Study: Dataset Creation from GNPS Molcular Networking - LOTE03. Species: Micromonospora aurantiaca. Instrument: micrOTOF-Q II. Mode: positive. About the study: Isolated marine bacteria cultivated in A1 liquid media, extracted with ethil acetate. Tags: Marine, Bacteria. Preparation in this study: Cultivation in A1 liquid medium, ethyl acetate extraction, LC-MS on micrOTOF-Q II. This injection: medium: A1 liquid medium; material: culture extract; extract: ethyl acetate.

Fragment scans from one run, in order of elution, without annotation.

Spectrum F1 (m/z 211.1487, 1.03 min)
91.0478 10
92.0514 12
94.0570 7
97.0525 11
98.0573 100
99.0971 6
105.0625 14
108.0749 7
109.0950 7
110.0671 7
111.1061 7
114.0911 34
115.0564 59
116.0527 12
123.1161 6
127.0901 6
138.1307 10
151.0571 6

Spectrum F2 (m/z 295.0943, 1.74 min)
91.0497 71
92.1187 55
97.9848 82
103.0592 43
105.0663 100
112.9134 52
115.9672 52
117.0722 86
118.9677 43
121.0320 86
157.0744 39
249.0755 61
267.1210 54
277.1027 73
281.1048 52
285.1291 48
286.1150 57
292.1516 50

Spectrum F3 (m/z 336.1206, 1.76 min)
96.0535 2
267.1002 5
294.1252 3
295.0974 25
296.0954 6
297.1065 4
304.0999 2
308.9037 2
313.1059 100
314.1049 15
315.1180 8
331.1160 13
332.1319 2
336.1244 27

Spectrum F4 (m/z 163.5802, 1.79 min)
92.0619 22
93.0437 17
105.0715 100
106.0748 22
111.1103 30
112.1066 6
118.0689 28
121.0475 35
129.0682 13
138.1158 25

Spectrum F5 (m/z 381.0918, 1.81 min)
98.9742 17
107.0863 17
267.2054 15
287.1145 19
295.1866 40
306.0406 24
313.1125 55
313.2029 100
314.1955 22
315.1237 29
331.1158 18
332.2366 16
333.2591 16
335.8409 19
336.1153 16
336.2197 22
341.1987 25
356.1136 16

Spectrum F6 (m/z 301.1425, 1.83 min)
95.0843 44
117.0551 74
130.0650 52
139.9879 39
161.1158 57
203.0123 16
255.0430 77
256.0875 33
258.0305 34
261.9984 28
271.0824 44
271.3127 23
277.9641 56
280.0061 71
283.1001 64
286.2397 85
295.1132 100
298.2303 41

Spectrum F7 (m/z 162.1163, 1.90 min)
89.9291 10
93.0438 17
98.0648 15
100.0696 33
102.0871 68
103.0440 100
105.0715 68
110.0684 14
119.0709 8

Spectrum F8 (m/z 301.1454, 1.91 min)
99.0144 75
109.0836 76
110.0680 100
119.0904 45
122.9647 13
123.0215 36
124.0912 13
218.0321 24
256.1401 35
279.9928 44
284.1998 78
284.9698 20
286.1074 18
298.9652 73
299.2270 29

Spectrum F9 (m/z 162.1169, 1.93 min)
102.0831 56
103.0403 100
105.0740 71
117.0433 16
121.0568 16
122.1025 17
123.0162 23

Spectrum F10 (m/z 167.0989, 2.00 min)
95.0435 18
96.0473 36
104.0411 13
105.0596 12
106.0739 34
107.0603 24
108.0411 28
110.0602 13
117.0536 16
121.0422 14
122.0748 40
123.0798 13
124.0595 14
134.0614 100
139.0962 22
150.0914 17
152.0849 15
165.0949 14

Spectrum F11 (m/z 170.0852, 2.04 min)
77.0353 4
93.0551 15
94.0638 70
95.0661 19
96.0769 21
97.0407 4
104.0503 6
106.0663 48
107.0737 17
109.0482 6
121.0617 5
123.0799 11
124.0715 16
125.0677 6
134.0615 100
135.0627 14
152.0740 25
153.0730 8

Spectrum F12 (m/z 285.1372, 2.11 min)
91.0509 4
93.0413 11
95.0593 4
103.0568 14
105.0675 4
106.0711 4
108.0631 4
110.0720 30
111.0727 4
119.0329 13
124.0750 5
136.0620 8
152.0647 4
257.1460 8
268.1091 7
269.1211 4
283.0911 9
285.1360 100

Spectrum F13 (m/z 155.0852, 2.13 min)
62.0847 4
93.0629 5
94.0318 25
96.0441 6
98.0522 28
99.0951 38
107.0537 24
109.1246 18
110.0580 25
113.0728 23
121.0920 24
123.0715 22
124.0768 24
127.0843 100
136.0751 30

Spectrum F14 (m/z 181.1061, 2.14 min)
83.0602 43
91.0510 83
92.0465 50
94.0644 100
95.0496 54
97.0633 39
97.9698 48
101.0598 100
107.0615 88
110.0541 43
111.0518 40
120.0473 62
121.0638 98
122.0832 84
125.0699 46
132.0691 70
136.0783 85
139.0821 36

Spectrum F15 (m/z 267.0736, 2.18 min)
94.0417 4
100.0685 3
105.0402 4
106.0869 4
107.0657 7
109.0650 4
110.0623 16
112.0445 3
115.0530 6
119.0359 51
122.0749 7
123.0758 11
124.0761 4
127.0896 4
136.0639 100
137.0481 29
139.0953 4
265.0970 5

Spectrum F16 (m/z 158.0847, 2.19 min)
98.0583 56
102.0423 15
103.0571 57
105.0700 5
112.0844 13
115.0628 66
117.0551 36
128.0517 11
130.0706 100
131.0844 4
132.0778 13
133.0818 17

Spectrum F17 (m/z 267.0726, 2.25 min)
95.0875 11
98.0525 10
100.0693 13
105.0389 15
106.0717 10
110.0421 11
111.0967 10
113.0452 15
119.0352 68
122.0732 13
135.0602 10
136.0639 100
137.0608 20
138.0312 8
142.1167 9
155.0767 11
197.9282 7
255.0289 10

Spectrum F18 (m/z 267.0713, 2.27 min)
94.0338 25
96.0047 19
107.0462 31
107.1100 21
110.0513 34
113.0499 8
119.0277 40
120.0201 4
123.1275 19
128.0365 16
133.1110 17
136.0668 100
137.0669 21
155.0851 16
156.0911 15
203.1334 19
248.1635 20
265.1207 17

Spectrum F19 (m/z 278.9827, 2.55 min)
69.9040 16
91.0516 22
93.0271 15
121.0307 100
122.0300 18
130.1617 15
141.0114 23
149.0366 46
277.1895 27

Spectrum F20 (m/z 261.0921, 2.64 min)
92.0454 8
99.0264 19
99.0916 21
100.0844 14
101.0680 10
110.0638 100
111.0696 18
113.0521 12
114.0587 16
117.9730 9
123.0661 14
124.0558 10
125.0430 13
128.0552 9
141.0704 37
147.1051 8
154.0928 10
197.0981 10

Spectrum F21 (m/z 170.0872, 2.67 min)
93.0513 8
94.0609 66
96.0836 8
97.0782 7
101.0328 8
104.0471 8
106.0645 58
107.0688 26
108.0416 16
109.0637 8
117.0424 7
122.0678 7
123.0557 8
124.0816 27
128.0351 4
134.0600 100
152.0658 18
153.0659 7

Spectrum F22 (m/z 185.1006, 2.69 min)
91.1111 9
92.0517 21
94.0604 64
94.9939 4
95.0721 100
96.0447 7
102.0500 19
108.1120 25
110.0626 23
111.0932 22
112.0746 26
114.0906 15
116.0675 32
126.0398 19

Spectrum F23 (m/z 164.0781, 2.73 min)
88.9492 10
93.9796 5
94.0635 21
95.0081 7
99.8907 3
99.9431 5
100.0747 100
100.9663 5
104.0582 7
105.0671 53
106.0767 5
120.0725 10
121.0488 6
146.0792 11

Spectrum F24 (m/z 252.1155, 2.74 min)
92.0145 11
94.0442 14
95.0775 11
107.0496 19
109.0548 12
110.0162 27
114.9574 11
115.0598 11
116.0505 13
117.0417 12
119.0334 100
120.0440 27
122.0624 12
136.0597 53
137.0462 22
137.1128 17
150.9719 13
158.0694 12

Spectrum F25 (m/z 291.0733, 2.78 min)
100.0740 54
105.0786 51
107.0353 35
110.0514 52
112.0748 58
118.0618 52
121.0458 55
121.1100 66
123.1136 68
130.0677 60
261.1319 68
262.1811 62
271.2140 62
272.0805 55
273.1755 52
273.2178 57
275.1347 100
289.2148 89

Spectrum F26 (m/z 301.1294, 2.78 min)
93.0385 48
100.0717 17
103.0572 24
107.0493 14
110.0840 73
118.0720 28
121.1000 21
123.0900 20
140.0035 14
211.0376 15
255.1206 14
267.1929 14
273.1442 100
274.1409 15
282.1514 21
284.1810 20
285.1162 15
299.2921 21

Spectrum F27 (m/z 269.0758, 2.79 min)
94.0363 32
105.0312 7
109.0482 8
109.9397 4
110.0423 47
119.0357 50
120.0369 4
127.0579 10
128.0443 8
134.0703 7
136.0636 52
137.0506 100
138.0463 16
143.1012 5
169.0202 8
183.0782 6
191.0851 7
263.0386 6

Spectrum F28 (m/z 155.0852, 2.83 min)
95.0718 59
98.0555 100
99.0840 75
100.0793 31
107.0930 17
109.0162 12
136.0713 41

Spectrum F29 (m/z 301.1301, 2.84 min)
93.0405 8
100.0590 3
103.0542 3
107.0530 7
110.0793 21
124.0889 4
135.8255 4
137.0881 5
253.0232 5
272.1631 4
273.1274 20
282.0883 5
283.1530 4
284.0874 12
285.0414 4
285.1583 4
299.0618 3
301.1340 100

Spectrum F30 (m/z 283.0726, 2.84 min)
89.9346 50
99.0816 53
102.0336 47
103.0499 55
109.0572 50
110.0351 100
111.1235 45
114.9510 53
119.0917 28
120.0847 26
121.0665 45
122.1133 68
125.0782 62
135.0246 62
135.8350 35
136.0452 28
152.0640 59
272.9979 58

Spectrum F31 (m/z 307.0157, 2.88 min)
98.0536 16
103.0559 17
110.0660 15
112.0656 11
119.0658 17
125.0383 14
127.0866 84
130.0709 11
132.9695 11
143.9702 16
155.1008 10
155.9947 8
264.0102 13
287.2479 9
289.1337 16
305.1052 29
305.3439 8
307.0186 100

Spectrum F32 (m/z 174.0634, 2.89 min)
91.0538 39
95.0774 25
96.0359 21
97.0240 10
97.9680 32
98.0577 34
99.0589 15
102.0439 58
103.0518 100
116.0789 18
117.0600 15
118.0835 24
129.0389 19
130.0671 23
130.9245 14
131.0709 43
131.9752 28
146.0896 29

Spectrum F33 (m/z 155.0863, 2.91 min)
97.0208 25
98.0583 53
99.0866 11
100.0895 22
114.0445 23
127.0887 100
155.0826 49

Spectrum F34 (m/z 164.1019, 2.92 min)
92.0448 19
94.0321 36
100.0750 54
105.0734 61
106.0724 24
107.0397 24
108.0429 26
109.0494 40
110.0497 22
119.0398 22
119.0917 19
120.0456 85
121.0512 100
137.0802 56
138.0542 23
148.0421 20
162.0793 39
164.1002 93

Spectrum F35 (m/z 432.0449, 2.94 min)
100.0773 2
272.1131 2
283.1316 3
292.9304 3
296.0078 2
305.0189 5
306.0176 2
307.0125 100
308.0146 12
318.1567 3
324.0772 4
325.0477 3
346.0678 3
347.0443 4
348.0338 10
391.0798 3
397.1103 3
429.3092 2

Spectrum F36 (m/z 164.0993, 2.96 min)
93.0353 25
94.0357 61
102.0434 15
103.0596 7
105.0748 18
106.0576 14
107.0391 12
108.0512 25
109.0435 7
110.0242 8
119.0381 18
120.0445 99
121.0527 75
122.0615 21
123.0674 13
135.0869 7
152.0352 8
164.0964 100

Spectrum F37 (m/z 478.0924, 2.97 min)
178.0106 16
267.0764 78
269.1128 16
306.0012 74
307.0312 56
324.0227 100
326.0184 18
335.2712 20
340.0243 18
349.0514 19
350.0276 17
352.0174 86
357.2460 17
369.0906 25
389.0486 19
434.8026 20
437.1700 37
455.1501 20

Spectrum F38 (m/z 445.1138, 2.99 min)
138.9752 31
263.0162 34
267.0815 100
273.2646 32
281.1594 31
291.0440 30
293.0019 52
301.0218 40
306.0594 36
307.1292 34
308.0316 91
309.0389 30
317.0674 54
320.0217 82
335.0049 32
340.0869 37
349.0931 31
428.0764 34

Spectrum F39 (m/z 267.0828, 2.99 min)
95.0593 16
106.0531 17
109.0692 22
109.9624 22
110.0409 44
111.0489 17
115.0536 25
119.0633 31
122.0665 23
123.0977 22
135.0576 26
136.0694 100
145.9917 12
154.0592 21
263.8032 13
265.1061 17
265.2026 22
267.0789 79

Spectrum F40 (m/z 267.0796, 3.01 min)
92.0209 36
105.0742 48
106.0626 17
106.8913 8
106.9857 9
107.0581 34
110.0452 73
113.0746 13
114.1254 16
118.8807 17
119.0421 49
127.0633 58
127.9564 43
133.9666 45
135.0435 37
136.0698 100
150.9888 26
265.0952 42

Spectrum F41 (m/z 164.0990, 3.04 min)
93.0313 28
94.0378 63
95.0609 7
100.0699 7
105.0403 9
106.0420 7
107.0426 21
108.0441 39
109.0414 7
119.0349 45
120.0459 100
121.0517 82
122.0545 24
123.0656 19
149.0659 15
152.0433 5
162.0875 6
164.1006 63

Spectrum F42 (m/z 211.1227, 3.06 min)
94.0619 27
95.0654 7
96.0845 5
98.0559 16
104.0416 5
106.0681 28
110.0626 8
114.0956 10
115.0565 11
123.0721 9
124.0736 16
125.0811 5
134.0624 100
135.0706 7
138.1268 7
151.0890 5
152.0739 53
153.0709 6

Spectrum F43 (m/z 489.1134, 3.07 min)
277.1612 6
278.0475 7
279.0197 6
305.0294 6
317.0118 15
335.0457 36
336.0571 18
352.0564 13
353.0566 100
354.0679 22
355.0695 6
363.0833 8
376.0645 45
376.2100 8
377.0761 18
381.0929 27
404.1139 10
417.0990 12

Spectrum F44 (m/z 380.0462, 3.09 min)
104.0267 38
105.0769 51
114.0578 38
124.1192 32
138.0807 36
155.0860 39
164.1487 34
256.0242 41
297.1844 32
310.0330 41
335.0644 86
336.0554 39
352.0300 64
353.0520 100
354.0922 42
357.0779 36
375.0582 46
376.0527 64

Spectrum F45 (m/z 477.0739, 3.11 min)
119.0850 24
120.9273 22
250.0147 21
258.0016 27
267.0993 56
320.9846 21
321.0791 22
339.9918 20
341.0184 29
349.0045 22
364.0537 44
381.0924 100
382.0908 32
386.1056 25
397.1587 23
402.1033 35
412.1339 21
453.2103 20

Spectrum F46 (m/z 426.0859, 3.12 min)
251.1325 47
271.0274 64
272.0095 100
273.1359 53
279.0117 52
290.0090 49
295.0871 54
313.0349 51
315.0154 49
325.0097 48
334.0542 78
336.0488 92
337.0562 45
352.0573 94
352.7977 49
353.0494 77
379.2113 52
398.0569 67

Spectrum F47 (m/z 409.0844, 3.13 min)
120.0594 17
164.0936 52
251.1479 14
255.0042 36
255.9822 16
273.0045 18
281.0736 15
296.0379 23
302.1223 16
345.0565 13
362.1585 15
363.0806 24
365.4080 15
380.1360 15
381.0822 100
382.1068 18
404.1071 36
405.1011 15

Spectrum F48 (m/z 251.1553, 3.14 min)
93.0432 39
95.0504 7
103.0492 9
107.0477 10
109.0521 15
110.0710 100
111.0680 12
116.0609 5
117.0517 5
118.0650 8
119.0463 7
120.0456 6
121.0399 7
127.0473 24
128.0528 7
138.0619 7
207.1228 7
251.1517 21

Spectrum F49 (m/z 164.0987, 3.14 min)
92.0224 9
93.0293 42
94.0396 38
95.0477 12
96.0539 17
105.0370 12
106.0395 5
107.0370 27
108.0451 44
110.0665 5
119.0370 43
120.0473 70
121.0528 99
122.0591 31
123.0646 23
149.0760 14
152.0426 7
164.0973 100

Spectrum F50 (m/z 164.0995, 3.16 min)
92.0237 12
93.0310 32
94.0364 65
95.0455 10
96.0547 7
105.0627 17
106.0709 9
107.0362 11
108.0496 44
109.0441 8
119.0350 25
120.0458 75
121.0514 100
122.0584 45
123.0671 22
137.0789 3
149.0750 9
164.0979 72

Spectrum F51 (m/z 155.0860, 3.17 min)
95.0534 20
97.0715 22
98.0610 68
99.0097 9
99.0881 100
108.0697 25
110.0559 43
123.0892 25
125.0582 20
127.0863 87
128.0967 6

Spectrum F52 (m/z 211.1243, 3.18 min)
94.0614 23
95.0702 5
96.0764 8
98.0605 9
104.0526 4
106.0665 42
107.0709 11
110.0607 7
114.0913 8
115.0537 10
122.0611 6
123.0692 8
124.0759 14
134.0629 100
135.0676 11
140.0718 12
152.0762 67
153.0796 4

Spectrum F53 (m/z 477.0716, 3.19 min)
112.0807 23
267.0784 38
269.0992 28
279.0660 28
313.0666 33
323.0609 38
325.0337 27
341.0166 78
345.0590 31
347.0904 27
364.0129 32
381.0901 100
382.1091 36
383.0831 23
413.1235 24
435.0999 26
437.1278 44
454.1004 21

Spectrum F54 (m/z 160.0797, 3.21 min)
89.0363 24
93.0458 12
98.0604 23
102.0414 22
103.0537 89
104.0505 14
106.0577 12
115.0517 63
116.0563 14
117.0558 24
129.0397 9
130.0704 100
131.0677 8
132.0834 31
133.0921 10
142.1082 10
143.1006 12
160.0824 27

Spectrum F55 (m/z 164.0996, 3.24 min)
92.0207 10
93.0275 12
94.0383 46
95.0539 9
96.0587 9
105.0396 12
106.0238 5
107.0453 9
108.0477 43
109.0288 6
110.0683 5
119.0384 26
120.0456 71
121.0532 100
122.0591 36
123.0690 18
149.0757 16
164.0980 65

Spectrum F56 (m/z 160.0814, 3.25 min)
90.0340 6
91.0558 7
98.0594 12
103.0553 58
104.0489 12
105.0742 11
106.0325 8
115.0618 22
116.0521 12
117.0554 24
121.0473 5
123.0745 7
130.0660 100
131.0741 20
132.0815 30
142.0654 10
143.0728 13
146.0494 5

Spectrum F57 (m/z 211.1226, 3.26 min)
94.0620 40
95.0637 8
96.0794 12
98.0578 12
105.0632 5
106.0691 54
107.0675 12
108.0486 11
110.0697 7
115.0592 21
123.0747 9
124.0802 21
125.0762 11
134.0641 100
135.0734 7
140.0738 13
152.0759 53
153.0766 7

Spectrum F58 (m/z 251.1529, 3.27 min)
91.0487 2
93.0413 13
95.0518 4
96.0565 2
98.0498 3
99.0491 3
103.0532 4
110.0736 100
111.0730 10
119.0331 3
120.0765 2
122.0895 2
126.0860 3
133.0739 5
136.0680 5
153.1139 2
166.0519 3
251.1541 13

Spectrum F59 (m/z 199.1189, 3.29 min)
91.0572 25
98.0570 19
103.0455 23
104.0580 9
109.0883 17
112.0294 9
114.0574 12
115.0512 12
117.0488 11
124.1114 9
125.0729 37
128.9512 11
130.0679 100
137.0883 9
142.0733 10
153.0984 24
154.1074 10
155.0569 11

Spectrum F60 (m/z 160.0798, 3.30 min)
89.0349 4
91.0394 4
102.0469 30
103.0546 42
104.0547 11
105.0681 4
115.0557 59
116.0568 22
117.0582 28
118.0637 9
128.0578 9
130.0649 100
131.0695 10
132.0803 22
133.0930 4
143.0700 11
145.0883 4
160.0809 12

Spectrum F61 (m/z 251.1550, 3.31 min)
91.0439 7
93.0426 26
94.0415 4
95.0571 25
96.0808 4
103.0520 9
105.0520 5
107.0499 20
108.0624 6
110.0732 100
111.0712 8
113.9622 5
116.0580 4
120.0855 7
130.0671 4
197.0161 4
223.1462 4
249.1371 4

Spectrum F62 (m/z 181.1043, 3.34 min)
91.0547 24
93.0757 24
94.0380 16
95.9679 5
97.9799 32
103.0506 29
106.0577 20
107.0454 28
107.8642 5
110.0122 14
111.0796 9
112.0260 26
118.0676 19
121.0100 9
121.0695 100
153.1156 21
154.0082 10
160.9751 17

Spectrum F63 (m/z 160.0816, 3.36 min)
89.0392 9
90.0392 5
102.0469 20
103.0524 53
104.0568 11
105.0756 4
115.0537 75
116.0552 23
117.0575 33
118.0658 11
129.0547 4
130.0674 100
131.0669 8
132.0812 31
133.0857 4
142.0689 10
143.0744 6
160.0793 20

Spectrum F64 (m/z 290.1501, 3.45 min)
94.0282 27
97.0722 73
99.0305 24
103.0515 46
110.0845 27
112.1538 8
113.0214 15
114.0379 20
121.1044 33
125.0738 100
126.0457 5
144.0411 29
153.0563 7
160.0818 23
181.0980 87
245.0766 30
271.1872 22
288.1665 23

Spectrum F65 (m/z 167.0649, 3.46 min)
95.0650 41
96.0762 88
98.0547 86
105.0673 37
106.0832 22
109.0111 31
110.0436 100
111.0423 26
115.0696 24
149.1151 29

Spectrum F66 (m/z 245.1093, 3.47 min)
93.0527 3
95.0793 3
96.0720 3
97.0448 5
98.0633 12
99.0743 3
103.0575 4
111.0482 5
112.0193 5
113.0568 6
120.0803 7
125.0712 100
126.0795 11
130.0797 4
144.0396 3
145.0863 3
158.9894 4
181.1060 35

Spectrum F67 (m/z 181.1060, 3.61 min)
91.0517 68
92.0529 21
97.9742 41
98.0389 14
99.0727 29
103.0542 100
105.0478 16
107.0829 30
108.0636 31
109.0820 20
110.0554 21
118.0652 16
121.0659 76
124.9764 14
125.0755 59
134.0920 41
136.0873 26
165.0403 19

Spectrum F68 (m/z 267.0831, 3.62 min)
91.0552 30
93.0436 12
94.0640 23
102.9978 6
107.0529 38
109.9806 5
111.0874 12
115.0658 13
118.0707 5
119.0330 9
120.0975 16
126.0315 13
135.0573 11
136.0668 12
203.0879 4
251.1157 4
265.1918 23
267.0799 100

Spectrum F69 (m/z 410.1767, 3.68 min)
94.0669 6
98.0571 5
103.0546 9
107.0540 7
110.0616 7
120.0776 38
122.0728 6
125.0732 100
127.0497 10
137.0887 7
164.0822 11
181.1004 21
279.0865 6
316.1457 8
343.0460 6
345.1082 6
408.1293 8
408.2312 20

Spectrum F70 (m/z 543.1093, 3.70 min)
126.0338 9
267.0768 27
297.1371 27
299.1226 11
300.1050 14
301.0648 18
301.1305 18
304.0311 8
317.0273 29
323.0534 9
334.9903 10
340.0433 12
346.0566 10
359.0665 9
391.0614 8
477.1107 14
479.1070 22
543.1063 100

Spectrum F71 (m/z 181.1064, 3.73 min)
89.9638 23
91.0506 20
94.0345 20
97.0687 28
97.9696 40
98.0630 44
102.0408 34
103.0557 85
104.0480 19
106.0793 17
107.0488 56
109.0560 27
113.9694 36
121.0686 100
125.0495 8
125.1250 5
163.0423 9
181.1037 28

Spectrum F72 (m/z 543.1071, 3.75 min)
267.0826 11
296.0703 10
297.1635 16
298.1336 16
299.0126 18
299.1242 11
300.1194 10
301.1405 16
302.0931 10
303.1472 20
317.0361 56
318.0247 18
321.0062 11
349.0659 11
357.0332 15
375.0711 17
479.1058 19
543.1111 100

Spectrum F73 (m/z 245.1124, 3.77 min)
95.0832 3
97.0810 2
98.0572 18
99.0880 2
108.0847 2
125.0725 100
126.0767 5
181.1013 28

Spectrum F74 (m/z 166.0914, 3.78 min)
91.0519 7
93.0678 10
96.0717 5
97.0113 4
102.0486 15
103.0549 79
105.0300 5
107.0510 14
110.0431 5
115.0460 5
117.9017 4
118.0630 5
120.0822 100
121.0786 16
122.0517 4
125.0720 7
126.0802 5
150.0820 6
